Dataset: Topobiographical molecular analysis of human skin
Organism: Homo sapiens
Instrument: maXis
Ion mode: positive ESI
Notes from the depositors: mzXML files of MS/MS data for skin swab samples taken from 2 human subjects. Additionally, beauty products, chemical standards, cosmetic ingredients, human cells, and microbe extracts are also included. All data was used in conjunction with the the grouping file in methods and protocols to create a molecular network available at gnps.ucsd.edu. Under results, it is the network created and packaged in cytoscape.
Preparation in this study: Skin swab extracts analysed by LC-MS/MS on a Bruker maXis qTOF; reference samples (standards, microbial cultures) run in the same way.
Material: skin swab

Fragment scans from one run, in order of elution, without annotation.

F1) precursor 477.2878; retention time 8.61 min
134.0912 7
151.0917 7
157.1209 6
177.0945 6
187.1442 7
189.0987 4
190.1644 8
206.1301 6
217.1988 6
226.9488 6
235.0558 7
245.1787 6
255.2132 8
265.0119 6
277.1454 8
278.1447 5
337.0820 6
375.3421 6
378.3489 6
390.8566 6
397.3285 100
398.3329 22
399.3321 4
400.3510 7
475.3705 4

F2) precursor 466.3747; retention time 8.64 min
112.1412 17
129.9928 18
149.1331 21
177.1204 16
177.1658 19
195.1233 17
196.1324 17
199.1314 20
250.2540 23
255.2290 18
257.2435 17
315.2926 21
353.2220 18
366.9465 17
381.3012 18
403.1482 17
421.3406 20
447.4038 31
448.4025 24
449.3587 21
464.2777 17
464.4191 19
466.3697 100

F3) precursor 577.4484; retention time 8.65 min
115.1101 15
173.1505 9
174.1605 10
231.1968 6
233.1772 6
251.2175 6
269.7209 11
272.6953 6
277.2217 6
289.2404 8
298.7401 9
301.7303 6
327.7531 7
347.2763 9
372.2557 6
405.3207 6
429.2894 7
495.2847 6
568.9337 45
569.4323 47
569.9318 15
570.4404 6
571.1053 6
571.4189 8
571.9102 12
572.4204 10
575.4213 10
577.4470 100

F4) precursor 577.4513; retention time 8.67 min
115.1124 15
173.1537 18
175.1327 5
231.1933 13
233.1687 8
262.2035 4
269.7162 7
270.7159 5
272.1985 8
289.2351 8
298.7371 7
299.2397 8
301.7282 4
328.2646 5
330.2361 4
359.2677 8
386.3145 5
415.8089 4
416.1738 4
560.4382 5
568.9355 48
569.4314 25
569.9360 11
571.4078 12
571.9104 12
572.3964 8
575.4068 5
577.4500 100

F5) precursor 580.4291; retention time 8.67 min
115.1167 7
117.0885 16
173.1538 26
174.1584 9
175.1341 10
177.1421 7
231.1977 17
233.1783 13
234.1757 9
270.2287 7
299.2420 7
328.2687 7
328.7748 11
359.2685 12
386.3074 7
409.8666 7
555.7118 8
561.3596 7
568.9342 32
569.4352 48
569.9496 22
570.4207 10
571.4142 40
571.9052 16
577.4467 59
577.9473 67
578.4521 27
580.4243 100

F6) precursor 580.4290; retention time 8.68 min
115.1122 10
117.0909 14
173.1537 28
174.1508 7
175.1341 7
185.1356 9
214.1512 7
231.1940 15
233.1734 9
272.2024 8
298.7378 11
299.2487 11
327.7586 7
328.2583 9
330.2398 9
359.2580 9
465.3492 7
568.9349 36
569.4339 39
569.9332 27
571.4140 25
571.9080 19
572.4128 9
577.4477 69
577.9500 88
578.2265 7
578.4549 43
580.4259 100

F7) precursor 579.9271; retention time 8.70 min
115.1125 14
117.0893 8
173.1530 18
174.1596 4
175.1323 8
231.1962 6
232.1900 6
241.1228 5
261.2159 4
290.2363 5
293.2193 5
298.7386 5
337.2789 4
356.7845 5
429.2879 7
568.8502 4
568.9340 40
569.4341 32
569.9383 12
570.4438 4
570.9550 4
571.4080 5
571.9106 9
572.4258 6
577.4466 74
577.9496 65
578.1169 4
579.9240 100

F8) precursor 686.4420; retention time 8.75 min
135.0784 18
155.0914 20
191.0097 21
208.0757 19
211.1816 24
215.0330 20
265.0539 21
267.3050 17
280.2155 20
319.6996 19
331.2126 17
362.8941 20
385.2286 22
455.2233 21
481.7897 19
543.3129 23
619.2249 18
620.2940 17
665.4604 37
666.4183 13
683.2243 22
684.6169 12
686.4409 100

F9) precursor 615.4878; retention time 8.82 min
98.0727 7
109.1009 7
112.0865 17
133.1146 8
141.0775 8
141.1140 100
142.1146 10
163.1564 8
167.0007 9
191.1060 8
224.1212 7
264.1452 7
311.2706 6
465.3734 5
473.2745 7
539.3968 6
594.5465 5
613.4749 8

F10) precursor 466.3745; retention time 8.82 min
93.0759 8
141.1162 10
162.9051 9
169.0599 9
179.1669 9
191.1005 10
216.9967 9
263.2251 9
413.7803 8
421.3490 8
422.3739 9
446.3128 9
448.3984 9
464.7750 9
466.3734 100

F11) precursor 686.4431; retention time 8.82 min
99.0477 19
133.1100 22
153.0949 17
159.1084 15
187.1116 16
210.0506 13
245.2223 18
271.2494 15
329.0764 10
333.2747 15
371.2667 15
383.1303 12
384.1436 10
385.1565 25
386.1580 13
458.7170 15
480.2768 15
498.2781 14
520.3727 13
629.2492 19
665.4695 14
666.4523 10
667.4739 9
684.5344 9
686.4361 100

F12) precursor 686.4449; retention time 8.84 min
177.1210 8
223.0570 8
281.1683 8
328.6703 8
330.0811 9
337.8746 9
414.2293 10
440.2155 8
465.3602 8
483.3884 8
547.1309 9
594.3669 9
610.3920 6
665.4637 21
666.4570 5
668.3605 8
683.5236 7
683.5651 8
684.1448 9
684.3712 8
684.4910 10
686.4404 100

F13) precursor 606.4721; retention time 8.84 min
115.1107 17
133.0825 9
135.1154 10
148.9294 8
159.1435 11
173.1580 8
243.9351 9
257.1034 11
281.2050 12
292.2705 8
305.1347 8
313.1747 9
328.2538 10
352.1991 8
356.7771 9
367.2857 8
400.3788 10
442.9632 9
529.4030 9
546.2756 10
597.9620 38
598.4584 37
598.9510 17
599.4672 15
600.4607 10
600.9319 10
603.4044 13
606.4670 100

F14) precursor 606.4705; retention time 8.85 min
115.0740 4
115.1127 14
117.0897 10
149.1284 5
167.1833 5
173.1551 15
203.0901 5
227.2065 6
231.1935 10
241.2041 5
269.7125 12
269.8649 5
270.2190 8
298.7453 5
356.7847 5
524.4477 8
525.4420 6
569.4295 4
589.3319 4
597.9518 29
598.4577 41
598.9560 6
599.4528 5
599.4916 5
600.9414 12
601.4369 5
603.3668 8
606.4658 100

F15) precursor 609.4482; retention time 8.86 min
115.1134 7
173.1548 9
174.1634 8
175.1315 8
222.0871 7
225.1642 7
231.1936 9
232.1980 10
243.1758 7
291.2145 8
327.7656 7
357.2730 9
385.7441 7
405.3191 10
423.3184 9
529.4056 11
597.9523 29
598.4573 23
598.9564 24
599.4641 7
600.4369 10
600.9341 12
601.4318 22
604.0127 8
606.4711 83
606.9679 75
607.4730 30
609.4463 100

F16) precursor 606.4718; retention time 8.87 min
117.0920 3
160.1482 2
173.1529 12
174.1593 3
231.1938 6
233.1728 4
269.7124 6
298.7425 7
308.2367 3
327.7657 2
385.8062 4
388.2743 2
447.2875 3
486.3475 3
487.3311 2
524.4495 3
525.4520 4
529.4031 7
531.3919 2
597.9519 30
598.4566 16
598.9679 7
600.4330 6
600.9361 5
601.4359 3
602.5588 3
603.4205 3
606.4675 100

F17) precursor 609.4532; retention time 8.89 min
115.1134 15
117.0909 13
173.1533 19
174.1565 7
185.1340 8
231.1956 9
241.1994 8
269.7151 7
298.7400 8
299.2451 11
327.7580 6
347.2792 5
405.3198 9
445.3202 6
529.4050 30
530.4073 13
531.4160 8
597.9582 20
598.4584 29
598.9610 20
599.4608 7
600.4280 12
600.9263 10
606.4661 92
606.9702 66
607.4702 36
607.6833 5
609.4461 100

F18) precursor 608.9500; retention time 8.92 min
115.1130 10
116.1172 6
117.0888 13
173.1541 15
214.9690 4
231.1954 9
233.1720 7
243.1797 9
269.7165 5
298.7351 9
301.2117 8
328.2524 4
339.2538 4
360.2706 4
481.3624 6
524.4531 7
525.4644 6
529.4085 33
530.4105 18
597.9536 33
598.4531 16
598.9675 11
600.4353 16
602.7283 5
605.4333 5
606.4639 62
606.9715 54
608.9452 100

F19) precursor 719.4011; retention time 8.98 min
107.0093 4
141.1175 6
142.0922 4
142.9395 6
147.0475 4
172.0639 6
191.0399 5
192.9490 5
196.0656 8
214.1533 4
237.0708 6
283.1061 6
287.1458 7
308.6871 5
309.1332 6
349.2685 6
360.8743 5
367.2701 5
386.8026 5
419.3125 6
495.1662 5
503.0220 4
527.4257 6
599.4501 20
600.4481 9
618.4634 6
716.5148 7
719.3934 100

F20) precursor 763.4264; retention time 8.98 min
105.0687 8
107.0114 9
123.0827 10
132.0865 8
133.0204 11
173.1531 10
176.1405 8
182.0738 11
185.1341 11
193.1589 8
196.0683 10
211.1671 8
255.2305 8
276.1269 8
290.8411 9
335.0880 8
370.2672 8
392.9344 8
457.2700 8
502.4737 8
643.4715 60
643.6133 9
644.4990 9
662.4698 13
702.3502 10
760.6766 8
761.5890 7
763.4210 100

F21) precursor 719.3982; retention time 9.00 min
105.0339 5
107.0073 4
111.0364 5
143.1132 6
145.9599 5
167.1446 4
175.1314 5
177.0923 7
178.1065 5
182.0899 5
195.0648 4
217.1350 4
225.2595 4
243.1187 8
287.1335 4
303.8924 7
327.0969 5
327.2515 4
343.8980 4
381.2042 5
419.3066 7
487.0318 5
535.4741 5
577.4799 4
599.4449 21
600.4521 12
657.8494 5
719.3970 100

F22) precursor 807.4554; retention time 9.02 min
112.0844 5
115.0804 5
125.0982 4
137.0985 5
141.1093 4
141.1270 6
142.1255 5
153.1268 6
157.1259 4
191.1857 5
233.1940 6
239.0842 8
272.1833 5
300.0611 5
302.0411 6
461.3950 5
483.8517 5
497.3442 6
536.4869 5
641.9553 5
687.4954 21
688.5090 9
705.4958 5
706.5136 9
707.5056 7
710.4459 5
804.5798 6
807.4519 100

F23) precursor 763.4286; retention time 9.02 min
113.0970 5
137.1357 6
152.0389 6
219.9412 6
270.0359 6
287.1707 7
288.1587 5
309.1380 6
313.1606 5
323.2287 6
345.0578 5
433.1098 5
463.3252 5
531.4471 6
599.4486 5
613.4354 6
643.4775 34
644.4890 13
645.4708 5
659.4657 4
661.4818 4
662.4857 9
675.3637 8
760.5441 8
761.4896 4
761.5558 9
761.6195 6
763.4281 100

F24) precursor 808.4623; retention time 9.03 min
189.1732 29
196.0601 24
205.9332 24
212.9767 25
231.1913 19
249.1922 25
265.1024 29
272.1801 42
337.0856 24
359.2184 24
419.3271 24
420.3415 30
449.3842 28
507.3633 24
585.4286 25
643.4849 27
687.4967 100
688.5020 70
689.4925 25
705.5103 24
706.5173 24
707.9363 25
708.5258 22
796.7986 28
805.2728 24
805.5211 27
806.0347 27
806.5289 34

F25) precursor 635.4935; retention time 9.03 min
115.1159 9
159.1359 4
173.1515 7
218.1990 4
231.1967 6
233.1787 4
253.1369 4
255.2131 4
298.7433 5
327.1040 4
329.2254 3
343.2346 3
356.7656 3
357.3479 4
387.2563 3
401.3020 5
407.2864 3
453.2516 3
463.3571 4
504.3697 4
626.9742 9
627.4789 8
627.9771 5
628.4760 4
628.7153 4
632.4765 4
632.5931 4
635.4887 100

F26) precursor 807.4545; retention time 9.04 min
151.0315 5
159.1008 5
199.0949 6
237.0674 4
253.2097 5
269.7059 6
276.8972 6
287.1396 6
414.3181 5
687.4987 21
688.4879 11
689.4876 4
703.4847 5
705.5137 7
706.5214 7
707.4993 5
719.3923 5
801.5925 5
804.5769 8
807.4531 100

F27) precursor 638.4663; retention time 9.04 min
115.1109 28
153.0013 10
172.1109 10
173.1561 42
211.0689 12
214.1521 13
231.1960 16
233.1772 17
243.1654 11
250.1942 12
298.7399 11
301.2296 10
328.2593 15
359.7497 10
388.7759 10
406.3218 11
522.7879 11
620.5513 12
626.9712 26
627.4711 37
627.9642 13
629.4468 17
629.9222 17
635.4889 83
635.9911 100
636.4108 11
636.4911 60
638.4672 85

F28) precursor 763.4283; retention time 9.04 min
165.1738 11
201.0860 8
267.0157 8
291.2210 9
298.7433 10
309.2812 9
413.2544 8
419.2984 9
479.5099 8
496.2052 9
547.4003 8
555.4424 7
577.5372 8
599.4259 7
643.4725 26
644.4818 21
661.4921 6
662.4811 9
724.6063 9
759.5624 5
759.7942 8
760.5712 6
763.4240 100

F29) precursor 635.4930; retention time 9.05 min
95.0833 2
115.1099 4
117.0933 4
118.0943 3
155.1112 3
173.1552 9
174.1548 3
175.1295 4
204.1709 3
212.1824 3
231.1976 4
270.2144 3
294.0234 3
327.7498 2
441.4286 2
485.3353 3
577.4981 3
626.9774 19
627.4800 13
627.7337 3
627.9713 9
628.9816 3
629.4563 5
629.9663 3
633.4458 4
633.5175 3
633.5870 3
635.4894 100

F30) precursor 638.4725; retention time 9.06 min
115.1108 18
117.0927 22
119.0946 7
173.1521 9
231.1985 10
243.1841 7
255.1560 13
269.7209 16
289.2396 10
298.7365 7
301.7440 7
327.7589 13
389.2583 8
453.3545 7
463.3743 6
482.3658 7
523.3928 7
559.4391 6
590.7368 7
626.9744 24
627.4694 27
627.9784 14
629.4507 12
629.9564 7
635.4891 71
635.9922 100
636.4915 49
638.4694 80

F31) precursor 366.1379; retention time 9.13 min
110.1061 58
141.1132 55
153.0677 61
179.0976 61
217.1899 58
243.0974 100
252.8745 64
283.2456 58
285.2668 64
321.1545 58
324.3233 100
346.9687 61
364.2626 58

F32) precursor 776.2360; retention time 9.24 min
149.0450 24
207.0331 16
223.0624 31
225.0418 32
226.0458 18
265.0174 16
266.9973 17
281.0501 31
282.0454 16
285.0096 44
297.0803 18
299.0614 43
301.0588 22
355.0682 56
356.0720 20
371.1006 100
372.1037 75
373.0996 43
429.0852 20
445.1211 43
446.1157 56
447.1195 14
503.1052 38
504.1125 15
519.1273 28
521.1442 14
743.2196 15
773.6721 16

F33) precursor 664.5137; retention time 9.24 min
107.9680 7
115.1093 12
117.0941 14
141.1143 7
149.0970 7
161.0984 7
173.1520 12
175.1369 17
224.0471 8
232.2036 7
238.1478 7
270.7358 8
273.1785 8
280.1460 7
289.2536 7
299.2079 7
299.7481 9
301.2162 7
357.7733 8
410.2938 7
442.3445 8
443.8302 9
540.7696 8
656.0040 16
656.5010 12
656.9836 17
658.4778 9
664.5146 100

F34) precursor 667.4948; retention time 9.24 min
117.0919 9
117.1221 8
173.1539 16
174.1516 9
175.1355 10
176.1461 10
231.1917 14
233.1912 8
253.2196 8
269.7194 7
309.2258 8
311.0780 10
311.2780 9
357.2846 8
499.8931 8
520.4684 8
599.8329 9
621.4590 9
655.9968 15
656.4974 37
656.9737 11
657.5700 8
658.4694 9
664.5103 68
665.0140 100
665.5180 64
665.8347 19
667.4921 65

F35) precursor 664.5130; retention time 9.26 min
107.0876 4
115.1111 11
117.0916 10
125.0937 4
231.2023 10
269.7227 5
292.2195 4
299.2420 4
300.2436 4
327.7589 10
336.8885 4
347.2689 6
371.2436 4
393.8179 5
439.2176 5
495.2731 4
505.4242 4
604.4425 5
655.9919 14
656.4916 4
656.9829 7
658.9756 12
659.4803 6
660.0391 4
664.5071 100

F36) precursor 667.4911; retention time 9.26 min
114.9652 7
117.0888 10
173.1532 11
205.1066 6
214.1577 13
231.1920 13
233.1790 7
251.1796 9
269.7195 6
270.2320 5
276.1502 6
291.1159 6
313.2063 6
334.2953 6
621.4335 8
635.7442 6
656.0001 13
656.4888 24
656.9921 8
657.4839 9
658.9758 6
659.4834 6
663.7116 6
664.2495 9
664.5094 100
665.0112 70
665.5154 61
667.4902 92

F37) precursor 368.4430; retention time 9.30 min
116.9735 46
130.1606 41
139.0516 52
147.9967 41
213.0232 46
221.1400 52
261.0587 48
273.2702 48
284.8149 28
299.2008 41
302.8365 50
366.1316 100
366.2120 48
366.3224 41

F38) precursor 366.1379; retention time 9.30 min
231.2067 65
242.8526 59
243.1005 57
272.2687 62
277.2217 54
303.1548 51
319.2876 62
321.1554 100
366.1382 62

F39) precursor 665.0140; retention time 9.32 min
115.1112 27
117.0886 8
151.1160 5
157.1233 6
173.1539 15
175.1355 6
217.1635 6
269.7189 5
289.2395 9
292.2329 6
410.2367 5
439.2116 5
495.2631 7
525.3275 6
618.3740 6
654.1422 6
655.9990 11
656.4907 10
657.0014 8
657.4903 5
658.4593 6
658.9894 8
663.4763 8
665.0121 100

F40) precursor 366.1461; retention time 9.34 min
109.1070 87
129.9882 87
135.0991 87
141.1142 57
158.9704 83
165.9720 83
227.1733 83
243.9349 87
244.0964 91
284.1095 100
348.2625 83
363.1971 91

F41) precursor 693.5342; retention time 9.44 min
116.1192 7
117.0941 15
118.0986 9
141.1175 7
147.0476 8
159.1409 10
173.1573 16
231.1936 5
233.1757 6
269.7287 6
270.2351 7
311.2844 8
323.1749 6
337.2570 6
357.2802 7
410.7443 6
496.3203 7
524.7808 7
612.4555 7
626.8422 7
685.0207 7
685.5146 11
685.9911 7
686.0332 8
687.4753 6
690.5930 9
691.5107 12
693.5327 100

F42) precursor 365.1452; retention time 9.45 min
117.0939 83
149.0214 76
151.1013 86
163.0775 66
243.0972 100
274.2173 86
305.1692 66
306.1667 69
347.3205 66

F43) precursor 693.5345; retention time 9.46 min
115.1130 9
173.1532 12
174.1592 5
175.1312 4
209.0777 4
233.1711 7
239.1180 4
249.1921 5
291.2244 5
298.7458 5
299.2506 5
307.2392 4
328.2521 4
369.2590 5
371.8068 5
475.3569 4
526.2667 4
567.3122 4
591.2394 4
601.4057 5
685.0041 7
685.5233 16
686.0278 7
687.0126 5
687.9921 5
688.5016 6
691.5035 10
693.5286 100

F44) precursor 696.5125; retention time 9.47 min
115.1111 13
173.1519 12
175.1472 10
192.9462 6
223.1340 7
241.2007 7
269.7190 6
272.1931 8
274.2075 8
293.1411 7
327.7573 9
330.2326 9
356.7838 7
414.7997 8
415.3263 7
452.8508 7
483.3706 7
556.4335 7
679.4555 7
685.0168 17
685.5236 13
686.0161 11
686.6270 7
687.4796 7
693.5309 100
694.0318 82
694.5399 40
696.5073 97

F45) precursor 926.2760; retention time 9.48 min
207.0331 16
225.0438 12
247.9306 28
266.9984 14
281.0482 14
285.0062 17
295.1006 12
299.0628 56
341.0139 15
355.0636 24
357.0784 12
359.0277 14
371.1021 42
372.1033 27
373.0957 15
429.0856 31
433.9412 17
445.1158 36
446.1170 14
447.1208 14
519.1422 20
565.9577 17
789.9852 20
922.0141 100
923.0070 72
924.0073 12
924.2689 15
926.2795 12

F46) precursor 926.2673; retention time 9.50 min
207.0311 10
266.9930 7
268.9786 10
285.0105 12
299.0582 22
355.0705 19
356.0656 7
359.0219 10
371.0995 39
372.1010 19
373.0987 16
374.0967 12
429.0831 22
430.0854 10
445.1181 18
446.1272 11
448.1215 7
519.1374 8
565.9641 7
677.9726 11
789.9903 12
790.9918 13
892.2178 8
922.0107 100
923.0135 47
924.0227 10
924.2557 10
926.2757 9

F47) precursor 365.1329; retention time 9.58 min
107.9638 5
128.9793 4
129.9840 3
137.1288 4
151.0955 4
158.9630 3
164.0796 3
179.0977 3
192.9409 3
213.0494 3
214.9588 4
267.2726 3
301.1263 4
319.2805 3
321.1697 3
349.2912 4
363.2542 4
365.1352 100

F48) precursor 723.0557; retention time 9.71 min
101.0603 10
115.1104 17
117.0924 11
173.1521 25
211.2078 8
231.1903 9
234.1789 8
281.2385 8
284.2640 14
339.2429 9
371.2439 9
448.9336 9
486.3525 10
574.0504 10
602.4064 9
685.4314 24
686.4430 22
715.0334 8
716.0482 10
716.5118 9
718.0340 12
719.5371 13
719.5798 9
720.0065 8
720.5286 11
721.3180 15
721.5278 21
723.0531 100

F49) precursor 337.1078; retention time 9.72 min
133.0841 8
184.8914 7
244.9858 7
269.0264 8
292.1856 9
335.1212 8
335.1539 7
335.1877 7
337.1030 100

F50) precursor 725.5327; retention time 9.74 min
115.1125 17
147.1176 6
173.1550 13
217.1959 6
231.1994 15
255.1593 7
269.7232 6
289.2464 7
291.2178 8
297.0861 6
298.7401 6
328.2487 7
601.4354 8
678.3898 6
685.3309 6
685.4285 6
687.7532 6
714.0453 9
715.0502 7
717.5223 7
721.3158 7
721.4205 7
722.3251 14
722.5499 92
723.0543 100
723.3323 11
723.5602 56
725.5291 94

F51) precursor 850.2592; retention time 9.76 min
167.0541 22
223.0604 26
225.0432 18
226.0410 13
239.0962 15
266.9960 17
281.0518 35
285.0089 30
299.0609 32
301.0611 13
355.0683 73
356.0728 21
357.0664 17
359.0279 22
371.1019 100
372.1021 57
373.1026 35
374.0909 14
429.0877 21
445.1215 59
446.1214 27
447.1111 31
503.1095 22
520.1403 13
577.1295 12
808.0038 14
816.2277 14
850.2523 25
